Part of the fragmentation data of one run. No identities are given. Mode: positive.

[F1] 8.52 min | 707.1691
115.0803 14
135.1175 14
149.0421 12
151.0394 15
211.0445 15
211.1009 13
223.0661 13
267.0045 17
285.0120 20
300.0809 15
371.1172 15
372.1058 13
420.1771 16
707.1734 100

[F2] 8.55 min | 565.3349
81.0690 7
96.0521 9
137.0560 10
247.2453 8
265.2548 22
281.2840 11
282.2810 23
299.3261 9
309.3254 17
310.3110 38
311.3022 17
327.3415 23
562.5465 8
565.3338 100

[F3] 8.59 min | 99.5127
83.9983 9
88.0037 43
89.0013 7
90.0832 4
91.9388 5
93.0000 6
97.0104 100
98.0056 15

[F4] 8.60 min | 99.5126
78.9988 23
88.0050 33
89.0022 6
90.0990 5
93.0012 5
97.0105 100
98.0053 11

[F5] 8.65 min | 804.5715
87.0443 60
99.0805 59
108.0874 51
117.0903 100
157.1223 43
175.1348 71
186.1243 48
215.1473 53
233.1765 36
389.2456 41
447.2951 44
505.3319 53
621.4163 49
680.4581 45

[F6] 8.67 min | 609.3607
108.0864 7
115.0740 5
123.1222 6
151.1513 7
175.0312 5
187.1008 5
262.2521 6
272.1563 5
280.2726 10
338.1746 7
366.2337 5
572.5495 9
590.5413 8
609.3623 100

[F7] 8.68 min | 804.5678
81.0309 54
117.0913 100
157.1069 29
175.1345 31
186.1243 99
215.1473 31
331.2161 29
389.2536 35
447.2950 52
505.3379 51
563.3786 47
621.4191 35
679.4556 40
737.5032 44

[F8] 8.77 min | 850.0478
117.0896 5
123.0811 6
185.9475 7
228.9137 6
245.9398 5
246.9244 6
265.2557 12
283.2672 8
451.9604 8
675.9843 16
677.0107 6
807.9988 100
809.0005 14
810.0052 7

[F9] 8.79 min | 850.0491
149.9498 5
245.9365 12
248.9125 5
250.9163 5
265.2500 5
357.9537 5
471.9643 6
543.9557 6
675.9969 14
684.6566 7
693.9990 6
808.0048 100
809.0081 17
850.0439 7

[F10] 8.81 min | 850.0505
228.9124 11
238.9623 10
245.9397 17
246.9234 8
299.9245 11
339.9426 8
371.1097 7
641.9372 9
655.9714 7
675.9664 11
808.0011 100
809.0104 18
846.5712 8
850.0500 10

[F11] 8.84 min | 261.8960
115.9634 36
215.8990 35
216.9032 36
220.8769 30
221.8670 42
228.8945 37
233.8673 30
239.8896 41
243.8842 29
245.8921 33
251.9105 29
255.9029 39
256.8866 31
261.8973 100

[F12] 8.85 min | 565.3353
81.0314 8
99.0800 7
117.0917 5
265.2531 18
282.2817 38
283.2856 9
299.3087 13
309.3275 21
310.3133 22
311.2982 12
327.3055 8
327.3419 15
409.2728 5
565.3344 100

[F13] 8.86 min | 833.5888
81.0328 75
101.0980 34
117.0911 57
157.1052 33
175.1345 50
186.1253 50
215.1464 63
389.2483 80
447.2923 60
505.3372 100
563.3693 76
621.4247 57
679.4794 39
795.5539 42

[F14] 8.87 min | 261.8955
82.0636 98
115.9622 51
116.9732 100
134.9752 71
196.9738 82
220.8806 63
233.8740 67
237.9133 84
237.9968 63
238.8714 63
238.9975 69
243.8896 74
255.8788 61
256.8952 69

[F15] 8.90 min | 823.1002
87.0443 78
99.0798 47
101.0960 23
108.0858 100
115.0755 44
117.0915 95
137.1092 62
157.1223 25
166.1288 43
173.1214 18
175.1329 75
195.1488 18
233.1760 42
264.2730 18

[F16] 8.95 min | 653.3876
133.0197 4
137.1238 5
155.0339 4
265.2526 7
266.2888 5
283.0329 4
293.1390 4
311.3072 4
337.1064 67
338.1128 18
389.2147 4
632.6283 5
634.6631 5
653.3865 100

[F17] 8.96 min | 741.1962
99.0816 21
108.0865 36
115.0760 35
117.0912 72
175.1335 30
225.0405 16
239.1020 18
281.0501 21
299.0652 100
300.0633 24
359.0306 43
429.1018 19
430.0903 17
503.1060 25

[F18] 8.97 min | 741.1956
87.0434 19
117.0909 40
149.0468 29
167.0559 47
225.0448 26
239.0946 28
281.0520 23
299.0633 100
300.0633 20
355.0731 23
359.0313 31
415.0418 21
429.0880 28
503.1045 19

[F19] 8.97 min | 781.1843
87.0438 40
108.0863 47
117.0906 46
150.0471 20
175.1305 21
225.0423 38
246.9174 22
285.0070 23
287.0078 20
299.0598 20
343.0055 30
372.1038 35
693.9884 43
781.1932 100

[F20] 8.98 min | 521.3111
121.1019 8
160.0051 8
167.0566 8
171.0195 9
173.0932 8
195.1427 7
218.1105 7
223.0705 9
284.0341 10
285.0158 7
285.0735 8
299.0637 15
416.0278 8
521.3095 100

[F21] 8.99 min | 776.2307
117.0912 49
223.0652 88
225.0447 68
267.0114 47
285.0105 68
299.0640 77
341.0208 46
355.0669 47
356.0735 48
359.0322 61
371.1043 98
372.1085 81
445.1220 52
693.9862 100

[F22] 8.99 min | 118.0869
76.9310 25
94.9427 18
118.0888 100

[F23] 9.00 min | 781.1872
87.0446 16
99.0806 13
115.0740 13
117.0905 38
175.1357 15
225.0453 18
266.9997 14
285.0183 12
300.0581 14
355.0678 18
372.1044 20
373.1040 14
693.9908 36
781.1884 100

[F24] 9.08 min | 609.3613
87.1094 6
117.0916 4
123.0417 12
168.0810 4
169.1205 4
223.0629 6
266.2848 8
310.3082 5
495.2853 5
498.4620 4
589.6018 4
606.6070 4
607.2999 4
609.3615 100

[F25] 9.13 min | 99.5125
78.9989 13
88.0055 26
93.0023 12
96.0066 13
97.0104 100
98.0062 30

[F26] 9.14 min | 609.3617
119.0897 6
215.1572 5
232.2145 4
266.2844 13
267.2852 7
273.1183 4
337.4022 5
533.6700 4
563.3635 5
573.9938 4
588.6144 6
606.6057 6
607.6111 7
609.3640 100

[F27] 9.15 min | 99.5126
78.9993 8
88.0058 17
89.0063 14
97.0099 100
98.0092 34

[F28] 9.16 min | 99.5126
78.9980 14
83.9952 11
88.0041 44
97.0099 100
98.0082 33

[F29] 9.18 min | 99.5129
83.9945 9
88.0047 73
89.0003 4
97.0099 100
98.0068 16

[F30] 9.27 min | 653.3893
123.1175 7
254.2878 8
262.2516 10
264.2718 10
266.2844 19
280.2661 7
284.2985 31
302.3024 9
303.3050 8
337.1071 23
632.6299 52
633.6532 15
650.6476 14
653.3849 100

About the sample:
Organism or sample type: Homo sapiens
Mass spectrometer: maXis
Study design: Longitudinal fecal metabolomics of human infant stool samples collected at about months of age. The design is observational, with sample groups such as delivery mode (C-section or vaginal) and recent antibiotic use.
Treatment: antibiotic use within <6 months
Material: stool
Clinical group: vaginal birth
Extract: 90% EtOH
Data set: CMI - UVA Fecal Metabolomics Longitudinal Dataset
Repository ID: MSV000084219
